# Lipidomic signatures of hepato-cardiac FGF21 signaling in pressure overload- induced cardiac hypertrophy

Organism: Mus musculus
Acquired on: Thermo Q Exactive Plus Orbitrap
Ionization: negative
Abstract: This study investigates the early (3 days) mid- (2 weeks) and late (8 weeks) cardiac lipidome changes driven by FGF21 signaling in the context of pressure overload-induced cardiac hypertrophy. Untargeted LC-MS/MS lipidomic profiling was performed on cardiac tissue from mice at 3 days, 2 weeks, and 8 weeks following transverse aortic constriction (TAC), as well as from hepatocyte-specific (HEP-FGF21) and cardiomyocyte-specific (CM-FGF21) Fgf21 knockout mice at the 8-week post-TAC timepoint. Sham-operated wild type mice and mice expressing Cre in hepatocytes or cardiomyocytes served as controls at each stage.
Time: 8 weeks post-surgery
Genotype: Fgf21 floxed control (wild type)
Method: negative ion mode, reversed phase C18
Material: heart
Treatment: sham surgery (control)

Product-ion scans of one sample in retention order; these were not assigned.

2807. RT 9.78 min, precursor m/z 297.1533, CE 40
mz_array = { 297.153, 183.011, 197.027, 216.010, 184.019, 62.963, 256.984 };
intensity_array = { 100, 49, 5, 2, 2, 2, 2 };

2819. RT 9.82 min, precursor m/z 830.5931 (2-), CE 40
mz_array = { 770.572, 279.233, 283.264, 281.249, 168.042, 1444.482 };
intensity_array = { 100, 86, 32, 8, 5, 4 };

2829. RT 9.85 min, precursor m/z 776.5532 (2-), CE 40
mz_array = { 776.557, 331.265, 328.237, 327.233, 329.240, 283.242, 465.318, 466.326, 196.037, 140.011, 357.281, 284.245, 462.300, 464.315, 285.250, 448.312, 268.270, 267.270, 230.198 };
intensity_array = { 100, 42, 28, 26, 12, 9, 9, 8, 7, 7, 7, 6, 4, 4, 3, 2, 2, 2, 2 };

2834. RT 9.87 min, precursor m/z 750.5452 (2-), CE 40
mz_array = { 303.233, 750.548, 331.265, 464.312, 436.285, 140.011, 1407.660, 1188.631, 386.305, 196.037, 491.718, 443.857, 285.164, 304.970, 302.470, 220.018 };
intensity_array = { 100, 99, 49, 11, 10, 7, 7, 7, 7, 7, 6, 6, 6, 6, 6, 5 };

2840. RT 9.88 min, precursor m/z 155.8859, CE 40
mz_array = { 155.886, 139.891, 84.044, 58.028, 57.033 };
intensity_array = { 100, 8, 5, 4, 1 };

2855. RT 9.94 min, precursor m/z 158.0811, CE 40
mz_array = { 115.919, 116.070, 58.028, 158.081, 114.091, 140.071, 98.060, 116.927 };
intensity_array = { 100, 29, 26, 11, 8, 5, 5, 4 };

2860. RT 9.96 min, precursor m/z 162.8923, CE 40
mz_array = { 162.893, 92.994, 145.889, 142.991, 116.920, 118.991, 68.994, 119.012, 94.992, 119.048, 56.972 };
intensity_array = { 100, 7, 7, 3, 2, 2, 1, 1, 1, 1, 1 };

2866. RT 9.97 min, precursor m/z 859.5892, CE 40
mz_array = { 115.919, 158.975 };
intensity_array = { 100, 23 };

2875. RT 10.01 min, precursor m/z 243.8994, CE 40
mz_array = { 61.987, 159.893, 243.900, 197.906, 200.851, 99.924, 115.919 };
intensity_array = { 100, 45, 19, 19, 12, 8, 7 };

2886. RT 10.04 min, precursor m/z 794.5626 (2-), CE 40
mz_array = { 794.563, 330.253, 284.267, 283.264, 329.248, 331.255, 285.267, 140.010, 286.262, 333.281, 851.711, 1169.556, 196.037, 783.478, 128.413, 213.762, 148.201, 177.865 };
intensity_array = { 100, 54, 39, 35, 34, 30, 13, 10, 9, 7, 6, 5, 5, 5, 4, 4, 4, 4 };

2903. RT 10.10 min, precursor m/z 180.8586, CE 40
mz_array = { 180.858, 163.887, 136.983, 92.992, 164.895, 79.956, 68.994, 132.990, 140.995, 161.001, 139.076, 160.986, 134.103, 53.023, 75.011 };
intensity_array = { 100, 13, 12, 8, 7, 4, 4, 4, 4, 3, 2, 2, 1, 1, 1 };

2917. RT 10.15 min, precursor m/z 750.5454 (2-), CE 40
mz_array = { 303.233, 750.545, 464.316, 331.265, 259.244, 140.011, 446.307, 196.037, 267.270 };
intensity_array = { 100, 56, 20, 6, 6, 5, 4, 4, 4 };

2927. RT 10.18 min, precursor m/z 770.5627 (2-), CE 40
mz_array = { 770.564, 306.252, 305.249, 307.256, 283.264, 284.267, 285.271, 364.965, 140.011, 115.920, 554.658, 196.037, 197.154, 140.144 };
intensity_array = { 100, 82, 59, 42, 30, 25, 14, 7, 6, 6, 6, 6, 5, 5 };

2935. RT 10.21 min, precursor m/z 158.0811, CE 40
mz_array = { 115.919, 116.070, 58.028, 158.081, 114.091, 140.071, 98.060, 141.889 };
intensity_array = { 100, 27, 24, 10, 8, 7, 4, 4 };

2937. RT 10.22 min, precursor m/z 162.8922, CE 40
mz_array = { 162.893, 92.994, 145.889, 142.991, 116.920, 118.991, 119.049, 91.018, 69.944, 121.040, 68.994, 118.923, 116.927 };
intensity_array = { 100, 9, 7, 5, 3, 2, 1, 1, 1, 1, 1, 1, 1 };

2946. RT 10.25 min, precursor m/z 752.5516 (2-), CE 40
mz_array = { 752.553, 304.236, 303.232, 305.239, 465.318, 466.321, 140.011, 196.038, 331.265, 259.242, 464.314, 260.247, 268.273, 448.307, 447.308 };
intensity_array = { 100, 67, 46, 31, 10, 9, 7, 6, 6, 4, 4, 4, 3, 3, 3 };

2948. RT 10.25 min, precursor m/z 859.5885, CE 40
mz_array = { 115.919, 158.974 };
intensity_array = { 100, 26 };

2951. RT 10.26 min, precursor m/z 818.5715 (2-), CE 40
mz_array = { 818.572, 329.249, 309.280, 750.544, 758.586, 506.324, 285.258, 303.232, 281.247, 140.010, 228.086, 167.128, 720.921, 132.223, 174.628, 117.044 };
intensity_array = { 100, 95, 68, 40, 22, 16, 16, 16, 11, 8, 6, 6, 6, 6, 5, 5 };

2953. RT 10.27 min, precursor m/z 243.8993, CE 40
mz_array = { 61.987, 159.893, 197.906, 200.851, 243.900, 115.919, 99.924, 100.925, 158.892 };
intensity_array = { 100, 81, 17, 15, 13, 11, 10, 6, 5 };

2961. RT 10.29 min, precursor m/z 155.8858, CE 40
mz_array = { 155.886, 139.891, 84.044, 58.028, 85.028, 70.028, 86.069, 108.899, 123.122 };
intensity_array = { 100, 12, 5, 4, 2, 1, 1, 1, 1 };

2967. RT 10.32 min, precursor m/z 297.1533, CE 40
mz_array = { 297.153, 183.011, 197.027, 256.984, 276.990, 79.956, 216.010, 184.019, 228.989, 62.962 };
intensity_array = { 100, 46, 5, 3, 2, 2, 2, 2, 2, 2 };

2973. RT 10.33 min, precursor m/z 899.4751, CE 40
mz_array = { 78.957, 567.237, 539.244, 807.460, 523.249, 519.222, 464.318, 521.231, 139.907, 749.138, 138.997, 755.182, 140.010, 517.755, 315.105, 382.731, 105.068 };
intensity_array = { 100, 43, 27, 27, 21, 14, 12, 11, 11, 10, 10, 10, 9, 9, 9, 9, 8 };

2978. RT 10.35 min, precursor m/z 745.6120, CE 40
mz_array = { 78.957, 745.609, 699.604, 727.379, 313.308, 686.212, 148.015, 135.918, 393.840 };
intensity_array = { 100, 53, 46, 37, 30, 30, 28, 28, 27 };

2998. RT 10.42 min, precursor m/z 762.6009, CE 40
mz_array = { 61.987 };
intensity_array = { 100 };

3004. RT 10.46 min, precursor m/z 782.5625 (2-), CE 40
mz_array = { 782.565, 304.236, 303.233, 298.284, 297.280, 305.239, 299.285, 140.010, 1515.506, 585.365, 350.457, 135.182 };
intensity_array = { 100, 80, 55, 49, 38, 35, 17, 14, 10, 9, 8, 7 };

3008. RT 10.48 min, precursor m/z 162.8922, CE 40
mz_array = { 162.893, 92.994, 145.890, 142.992, 118.992, 116.920, 91.017, 135.045, 94.993, 68.994, 119.012 };
intensity_array = { 100, 7, 6, 4, 1, 1, 1, 1, 1, 1, 1 };

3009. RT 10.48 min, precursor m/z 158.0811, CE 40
mz_array = { 115.919, 116.070, 58.028, 158.081, 114.091, 140.070, 98.060 };
intensity_array = { 100, 25, 19, 10, 6, 5, 4 };

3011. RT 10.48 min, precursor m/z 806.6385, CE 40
mz_array = { 78.958, 255.233, 746.608, 283.265, 168.043, 80.962, 329.249, 297.282, 170.047, 745.618 };
intensity_array = { 100, 94, 58, 33, 17, 12, 7, 5, 5, 4 };

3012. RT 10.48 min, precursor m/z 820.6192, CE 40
mz_array = { 61.987, 78.958, 743.616 };
intensity_array = { 100, 10, 5 };

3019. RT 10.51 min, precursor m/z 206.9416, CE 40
mz_array = { 164.895, 174.860, 206.942, 116.994, 186.999, 166.992, 160.886, 92.994, 162.982, 143.049, 118.992 };
intensity_array = { 100, 24, 17, 10, 10, 8, 7, 6, 5, 5, 4 };

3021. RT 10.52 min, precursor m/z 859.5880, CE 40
mz_array = { 115.919, 158.975 };
intensity_array = { 100, 23 };

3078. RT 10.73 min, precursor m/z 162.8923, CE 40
mz_array = { 162.893, 92.994, 145.889, 142.992, 116.920, 118.991, 68.994, 91.017, 135.044 };
intensity_array = { 100, 8, 6, 4, 1, 1, 1, 1, 1 };

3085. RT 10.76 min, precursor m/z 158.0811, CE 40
mz_array = { 115.919, 116.070, 58.028, 158.081, 114.091, 140.071, 98.060, 141.889 };
intensity_array = { 100, 26, 24, 13, 8, 7, 5, 5 };

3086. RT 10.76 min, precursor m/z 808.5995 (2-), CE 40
mz_array = { 748.580, 255.233, 256.237, 284.268, 283.265, 257.240, 285.270, 747.584, 808.590, 749.988, 925.079, 682.555 };
intensity_array = { 100, 55, 43, 24, 18, 14, 10, 10, 5, 5, 5, 4 };

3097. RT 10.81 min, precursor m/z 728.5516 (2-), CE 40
mz_array = { 728.553, 280.236, 279.233, 281.240, 465.319, 466.320, 140.011, 464.317 };
intensity_array = { 100, 95, 77, 37, 7, 6, 5, 4 };

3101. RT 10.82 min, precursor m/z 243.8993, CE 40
mz_array = { 61.987, 159.893, 115.919, 197.906, 200.851, 243.900, 99.924, 100.925, 158.892, 116.927, 200.091, 158.974 };
intensity_array = { 100, 59, 24, 22, 19, 16, 14, 8, 4, 4, 4, 4 };

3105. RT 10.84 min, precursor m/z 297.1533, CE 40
mz_array = { 297.153, 183.011, 197.027, 62.962, 228.990, 216.009, 256.984, 184.020 };
intensity_array = { 100, 48, 4, 4, 3, 3, 2, 2 };

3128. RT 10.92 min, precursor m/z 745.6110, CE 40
mz_array = { 631.023, 61.987, 203.384, 338.605, 94.560 };
intensity_array = { 100, 96, 90, 83, 79 };

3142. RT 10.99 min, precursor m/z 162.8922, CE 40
mz_array = { 162.893, 92.994, 145.890, 142.992, 118.992, 91.017, 94.993, 119.013, 68.994, 116.920, 114.999, 123.004, 119.048, 121.039 };
intensity_array = { 100, 8, 7, 4, 1, 1, 1, 1, 1, 1, 1, 1, 1, 1 };

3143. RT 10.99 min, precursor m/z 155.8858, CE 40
mz_array = { 155.886, 139.891, 84.044, 58.028, 121.127, 57.999 };
intensity_array = { 100, 12, 6, 4, 1, 1 };

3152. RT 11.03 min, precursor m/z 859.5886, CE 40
mz_array = { 115.919, 158.975, 799.606, 281.248, 309.282, 282.251 };
intensity_array = { 100, 25, 6, 6, 5, 4 };

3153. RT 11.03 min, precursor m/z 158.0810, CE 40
mz_array = { 115.919, 116.070, 58.028, 158.081, 114.091, 140.070, 98.060, 141.889 };
intensity_array = { 100, 32, 29, 13, 7, 7, 5, 5 };

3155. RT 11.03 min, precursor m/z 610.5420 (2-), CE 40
mz_array = { 564.535, 308.297, 128.478, 1142.025, 197.942, 190.856 };
intensity_array = { 100, 44, 19, 19, 17, 15 };

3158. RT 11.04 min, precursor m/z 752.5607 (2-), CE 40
mz_array = { 752.564, 279.232, 303.232, 466.329, 309.281, 259.243, 140.011, 281.250, 491.910, 1269.776, 130.777, 175.544, 314.328 };
intensity_array = { 100, 75, 74, 18, 15, 13, 9, 9, 8, 8, 8, 7, 7 };

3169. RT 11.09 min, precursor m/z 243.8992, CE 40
mz_array = { 61.987, 159.893, 243.900, 197.906, 115.919, 200.851, 99.924, 100.925 };
intensity_array = { 100, 35, 19, 18, 10, 9, 7, 4 };

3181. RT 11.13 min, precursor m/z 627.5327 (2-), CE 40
mz_array = { 781.972, 295.507, 159.668, 122.672 };
intensity_array = { 100, 91, 90, 82 };

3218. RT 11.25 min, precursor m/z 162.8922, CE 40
mz_array = { 162.893, 92.994, 145.889, 142.992, 116.919, 118.991, 68.994, 91.017, 135.044, 94.993, 114.999, 116.912 };
intensity_array = { 100, 7, 6, 4, 3, 2, 1, 1, 1, 1, 1, 1 };

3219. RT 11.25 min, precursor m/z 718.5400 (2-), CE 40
mz_array = { 255.233, 269.249, 718.541, 283.264, 140.011 };
intensity_array = { 100, 65, 57, 40, 7 };

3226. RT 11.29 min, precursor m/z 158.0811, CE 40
mz_array = { 115.919, 116.070, 58.028, 158.081, 140.070, 114.091, 141.889, 98.060 };
intensity_array = { 100, 32, 27, 13, 8, 8, 5, 4 };

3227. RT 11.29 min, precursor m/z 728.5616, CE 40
mz_array = { 279.233, 728.558, 78.958, 466.329 };
intensity_array = { 100, 23, 14, 5 };

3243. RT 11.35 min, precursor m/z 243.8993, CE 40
mz_array = { 61.987, 159.893, 197.906, 243.900, 200.851, 99.924 };
intensity_array = { 100, 24, 22, 19, 8, 5 };

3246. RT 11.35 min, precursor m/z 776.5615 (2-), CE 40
mz_array = { 776.564, 301.217, 329.249, 140.010, 196.037, 257.227, 492.346, 464.312, 285.257, 1066.988, 114.258, 209.799, 343.743, 251.319, 155.205 };
intensity_array = { 100, 73, 54, 14, 10, 10, 9, 9, 6, 6, 5, 5, 5, 5, 5 };

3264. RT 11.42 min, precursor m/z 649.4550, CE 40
mz_array = { 175.115, 135.047, 117.036 };
intensity_array = { 100, 47, 5 };

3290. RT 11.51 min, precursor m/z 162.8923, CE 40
mz_array = { 162.893, 92.994, 145.890, 142.992, 116.920, 118.992, 68.994, 94.992, 119.049, 119.013, 91.017 };
intensity_array = { 100, 8, 7, 4, 3, 2, 1, 1, 1, 1, 1 };

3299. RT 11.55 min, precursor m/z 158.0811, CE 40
mz_array = { 115.919, 116.070, 58.028, 158.081, 114.091, 140.070, 141.889, 98.060 };
intensity_array = { 100, 29, 23, 12, 7, 6, 6, 4 };

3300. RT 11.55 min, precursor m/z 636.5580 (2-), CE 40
mz_array = { 590.552, 336.329, 293.285, 184.179, 335.952, 107.713, 102.182, 183.496, 409.857, 108.253 };
intensity_array = { 100, 22, 8, 7, 7, 7, 6, 6, 6, 6 };

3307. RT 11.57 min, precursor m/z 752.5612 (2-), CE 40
mz_array = { 305.248, 752.560, 464.314, 140.010, 1448.157 };
intensity_array = { 100, 64, 10, 5, 5 };

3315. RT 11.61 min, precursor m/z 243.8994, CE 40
mz_array = { 61.987, 159.893, 197.906, 243.900, 200.851, 99.924 };
intensity_array = { 100, 23, 20, 17, 7, 4 };

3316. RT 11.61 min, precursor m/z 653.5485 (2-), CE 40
mz_array = { 319.121, 1010.435, 144.309, 187.121, 130.882, 412.881, 207.118, 149.214, 90.452 };
intensity_array = { 100, 93, 93, 91, 91, 90, 86, 81, 77 };

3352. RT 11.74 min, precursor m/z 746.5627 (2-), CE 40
mz_array = { 746.561, 282.252, 281.249, 283.258, 284.267, 285.271, 140.011, 700.605, 481.314, 708.843, 168.042, 765.624 };
intensity_array = { 100, 95, 90, 56, 37, 12, 8, 7, 7, 5, 4, 4 };

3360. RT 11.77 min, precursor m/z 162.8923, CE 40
mz_array = { 162.893, 92.994, 145.890, 116.919, 142.992, 118.991, 68.994, 91.018, 119.049, 119.012, 94.993 };
intensity_array = { 100, 6, 6, 3, 3, 2, 1, 1, 1, 1, 1 };

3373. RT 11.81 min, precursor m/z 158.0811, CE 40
mz_array = { 115.919, 116.070, 58.028, 158.081, 114.091, 140.070, 141.889 };
intensity_array = { 100, 29, 24, 10, 6, 6, 6 };

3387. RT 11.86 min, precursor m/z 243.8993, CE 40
mz_array = { 61.987, 159.893, 197.906, 243.900, 200.851, 99.924 };
intensity_array = { 100, 27, 20, 18, 7, 5 };
